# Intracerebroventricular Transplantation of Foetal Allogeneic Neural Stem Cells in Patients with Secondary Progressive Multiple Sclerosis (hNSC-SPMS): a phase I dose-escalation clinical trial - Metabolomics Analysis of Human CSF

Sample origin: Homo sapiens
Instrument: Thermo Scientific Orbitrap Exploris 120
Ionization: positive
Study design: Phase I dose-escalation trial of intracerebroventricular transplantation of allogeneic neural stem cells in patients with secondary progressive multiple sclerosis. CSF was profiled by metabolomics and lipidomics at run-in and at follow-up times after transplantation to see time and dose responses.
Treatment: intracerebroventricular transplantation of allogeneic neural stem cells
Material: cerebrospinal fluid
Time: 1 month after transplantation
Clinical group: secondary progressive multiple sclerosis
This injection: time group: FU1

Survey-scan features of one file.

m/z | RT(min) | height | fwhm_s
519.1391 | 0.72 | 2.4e5 | 67
299.2581 | 0.72 | 1.9e5 | 67
269.2111 | 0.72 | 1.8e5 | 67
272.0199 | 0.72 | 1.7e5 | 1
171.1492 | 0.72 | 1.6e5 | 67
128.0707 | 0.72 | 1.5e5 | 4
86.0601 | 0.72 | 1.5e5 | 3
221.0454 | 0.72 | 1.4e5 | 2
330.1629 | 0.72 | 1.2e5 | 66
297.2424 | 0.72 | 1.2e5 | 67
168.0639 | 0.72 | 1.1e5 | 1
667.1770 | 0.72 | 8.9e4 | 66
124.0394 | 0.72 | 8.1e4 | 5
82.9450 | 0.72 | 5.4e5 | 2
426.2180 | 0.72 | 2.0e5 | 3
261.1308 | 0.72 | 1.9e5 | 3
477.1464 | 0.72 | 1.7e5 | 11
183.0864 | 0.72 | 1.1e5 | 2
126.0551 | 0.72 | 1.0e5 | 5
285.2424 | 0.72 | 9.2e4 | 9
210.0501 | 0.72 | 8.6e4 | 1
221.0420 | 0.72 | 8.3e4 | 1
249.0456 | 0.72 | 8.1e4 | 3
219.0265 | 0.73 | 5.6e5 | 2
256.8207 | 0.73 | 3.4e5 | 4
314.7793 | 0.73 | 1.1e5 | 6
492.8458 | 0.73 | 1.1e5 | 2
374.7350 | 0.73 | 8.3e4 | 5
273.0969 | 0.74 | 9.1e4 | 66
265.9980 | 0.75 | 1.1e5 | 2
185.1284 | 0.76 | 9.4e4 | 2
177.1022 | 0.79 | 1.7e5 | 3
258.9801 | 0.79 | 4.3e5 | 4
316.9388 | 0.79 | 2.0e5 | 4
172.9563 | 0.81 | 3.5e5 | 9
94.0452 | 0.82 | 2.2e5 | 5
99.0138 | 0.82 | 1.2e5 | 2
83.5359 | 0.82 | 9.7e4 | 5
82.5372 | 0.82 | 6.7e5 | 7
73.5318 | 0.84 | 1.3e5 | 6
190.9875 | 0.87 | 2.0e5 | 5
126.9717 | 0.87 | 1.2e5 | 5
169.9773 | 0.88 | 8.3e4 | 16
99.0139 | 0.89 | 1.1e5 | 6
186.9926 | 0.89 | 8.9e4 | 18
204.1230 | 0.89 | 3.6e5 | 2
158.9613 | 0.89 | 3.2e5 | 4
185.9833 | 0.89 | 1.1e5 | 53
233.9821 | 0.90 | 4.1e5 | 2
230.9825 | 0.90 | 2.0e5 | 4
148.0427 | 0.91 | 5.2e5 | 2
247.1288 | 0.91 | 4.5e5 | 1
373.0981 | 0.91 | 2.4e5 | 66
133.0319 | 0.91 | 1.2e5 | 1
291.9512 | 0.91 | 8.4e4 | 2
193.0343 | 0.91 | 9.3e5 | 1
137.0459 | 0.91 | 8.8e5 | 1
230.9901 | 0.91 | 8.7e5 | 1
440.9810 | 0.91 | 8.2e5 | 1
157.0132 | 0.91 | 6.7e5 | 1
212.0078 | 0.91 | 6.2e5 | 1
262.1285 | 0.91 | 4.7e5 | 1
308.0212 | 0.91 | 4.6e5 | 1
409.0195 | 0.91 | 4.3e5 | 1
139.0026 | 0.91 | 4.1e5 | 1
393.9829 | 0.91 | 3.7e5 | 1
159.0277 | 0.91 | 3.4e5 | 1
372.1004 | 0.91 | 3.0e5 | 67
204.0190 | 0.91 | 3.0e5 | 1
290.9784 | 0.91 | 2.8e5 | 1
442.9763 | 0.91 | 2.7e5 | 1
145.5128 | 0.91 | 2.5e5 | 2
291.9760 | 0.91 | 2.4e5 | 1
241.1546 | 0.91 | 2.4e5 | 1
219.9664 | 0.91 | 2.4e5 | 2
229.1547 | 0.91 | 2.1e5 | 1
441.9782 | 0.91 | 2.1e5 | 1
435.9773 | 0.91 | 2.0e5 | 1
407.0309 | 0.91 | 1.9e5 | 1
154.5181 | 0.91 | 1.5e5 | 1
205.0287 | 0.91 | 1.4e5 | 2
307.0240 | 0.91 | 1.4e5 | 2
157.0208 | 0.91 | 1.3e5 | 1
241.0794 | 0.91 | 1.3e5 | 1
415.9649 | 0.91 | 1.2e5 | 1
328.9834 | 0.91 | 1.2e5 | 1
137.5241 | 0.91 | 1.0e5 | 2
275.0087 | 0.91 | 9.8e4 | 2
111.0079 | 0.91 | 9.6e4 | 1
261.0092 | 0.91 | 9.6e4 | 1
423.0083 | 0.91 | 9.3e4 | 1
125.0711 | 0.91 | 9.2e4 | 1
476.3219 | 0.91 | 8.9e4 | 2
459.9549 | 0.91 | 8.7e4 | 1
338.9857 | 0.91 | 8.6e4 | 1
303.2530 | 0.91 | 8.0e4 | 59
153.0407 | 0.92 | 9.7e5 | 1
145.0496 | 0.92 | 8.2e5 | 59
250.0380 | 0.92 | 6.8e5 | 1
74.0600 | 0.92 | 4.8e5 | 1
429.0252 | 0.92 | 3.8e5 | 2
121.0649 | 0.92 | 3.6e5 | 56
113.0347 | 0.92 | 3.3e5 | 1
359.3157 | 0.92 | 2.5e5 | 60
140.9872 | 0.92 | 2.2e5 | 4
245.0768 | 0.92 | 2.2e5 | 1
152.0473 | 0.92 | 2.1e5 | 6
148.0968 | 0.92 | 2.0e5 | 1
87.0806 | 0.92 | 1.7e5 | 12
291.9875 | 0.92 | 1.6e5 | 1
101.0963 | 0.92 | 1.2e5 | 51
240.9871 | 0.92 | 1.1e5 | 2
291.0823 | 0.92 | 1.0e5 | 1
224.1281 | 0.92 | 9.6e4 | 5
201.9558 | 0.92 | 9.4e4 | 2
90.0550 | 0.92 | 8.3e4 | 2
251.9927 | 0.92 | 8.1e4 | 2
125.9864 | 0.92 | 8.0e4 | 59
165.0546 | 0.92 | 9.0e5 | 1
313.2738 | 0.92 | 6.5e5 | 67
84.0445 | 0.92 | 4.5e5 | 2
119.0857 | 0.92 | 4.5e5 | 59
297.0825 | 0.92 | 2.9e5 | 66
96.0446 | 0.92 | 2.7e5 | 1
343.2116 | 0.92 | 2.6e5 | 67
136.0758 | 0.92 | 2.1e5 | 1
159.9691 | 0.92 | 1.6e5 | 56
137.9875 | 0.92 | 1.2e5 | 10
268.1040 | 0.92 | 1.2e5 | 1
115.0391 | 0.92 | 1.1e5 | 56
135.0029 | 0.92 | 9.4e4 | 2
341.3050 | 0.92 | 9.2e4 | 59
224.0632 | 0.92 | 9.1e4 | 66
223.0636 | 0.93 | 5.4e5 | 67
162.0761 | 0.93 | 2.0e5 | 2
114.0551 | 0.93 | 1.5e5 | 4
132.0656 | 0.93 | 1.5e5 | 3
593.1580 | 0.93 | 1.3e5 | 67
184.0580 | 0.93 | 1.3e5 | 2
447.1165 | 0.93 | 1.0e5 | 67
221.0454 | 0.93 | 1.0e5 | 2
117.0548 | 0.93 | 9.3e4 | 53
154.0475 | 0.93 | 1.4e5 | 3
203.0526 | 0.93 | 1.3e5 | 3
199.0634 | 0.93 | 9.9e4 | 3
205.0641 | 0.94 | 4.1e5 | 2
448.2906 | 0.94 | 1.3e5 | 18
190.9875 | 0.95 | 2.0e5 | 8
305.0980 | 0.95 | 1.2e5 | 5
108.5177 | 0.95 | 9.3e4 | 58
170.9816 | 0.96 | 1.1e5 | 7
126.9717 | 0.96 | 1.4e5 | 7
142.9665 | 0.97 | 8.8e4 | 9
99.0138 | 0.97 | 1.4e5 | 4
120.0809 | 0.99 | 2.4e5 | 6
86.0966 | 0.99 | 7.9e5 | 7
133.1053 | 1.00 | 4.3e5 | 7
445.1202 | 1.00 | 4.5e5 | 67
389.1119 | 1.00 | 1.0e5 | 67
463.1308 | 1.01 | 6.0e5 | 67
90.0085 | 1.01 | 8.4e4 | 4
86.0602 | 1.05 | 1.4e5 | 8
153.0659 | 1.05 | 2.0e5 | 7
244.9981 | 1.05 | 1.5e5 | 6
628.1952 | 1.05 | 9.4e4 | 62
90.0084 | 1.10 | 8.9e4 | 2
91.0060 | 1.10 | 1.7e5 | 48
99.0137 | 1.12 | 1.4e5 | 2
209.9641 | 1.12 | 9.8e4 | 7
189.9617 | 1.12 | 8.6e4 | 7
217.9566 | 1.13 | 2.3e5 | 7
98.0138 | 1.13 | 1.8e5 | 57
204.0267 | 1.13 | 1.0e5 | 8
405.2385 | 1.14 | 1.3e5 | 67
149.0449 | 1.14 | 8.8e4 | 53
250.9907 | 1.14 | 8.6e4 | 6
90.5260 | 1.14 | 8.7e5 | 60
100.0113 | 1.14 | 6.0e5 | 60
81.5206 | 1.14 | 3.9e5 | 44
204.9852 | 1.14 | 1.2e5 | 6
116.0528 | 1.15 | 1.7e5 | 9
90.0084 | 1.16 | 8.6e4 | 5
100.5101 | 1.17 | 7.7e5 | 59
91.5048 | 1.17 | 1.4e5 | 54
90.5071 | 1.17 | 3.7e5 | 59
167.0554 | 1.17 | 1.4e5 | 53
99.5313 | 1.17 | 1.2e5 | 57
99.0139 | 1.20 | 1.6e5 | 6
554.1762 | 1.21 | 1.1e5 | 60
464.1304 | 1.22 | 1.9e5 | 61
99.0138 | 1.25 | 1.7e5 | 2
87.0041 | 1.26 | 1.7e5 | 53
404.2361 | 1.27 | 8.2e5 | 67
329.1596 | 1.27 | 5.1e5 | 67
90.0085 | 1.27 | 9.3e4 | 5
361.2222 | 1.28 | 2.3e5 | 67
99.0138 | 1.28 | 1.6e5 | 1
99.0138 | 1.30 | 1.7e5 | 2
156.9660 | 1.30 | 1.7e5 | 45
99.0138 | 1.34 | 1.6e5 | 1
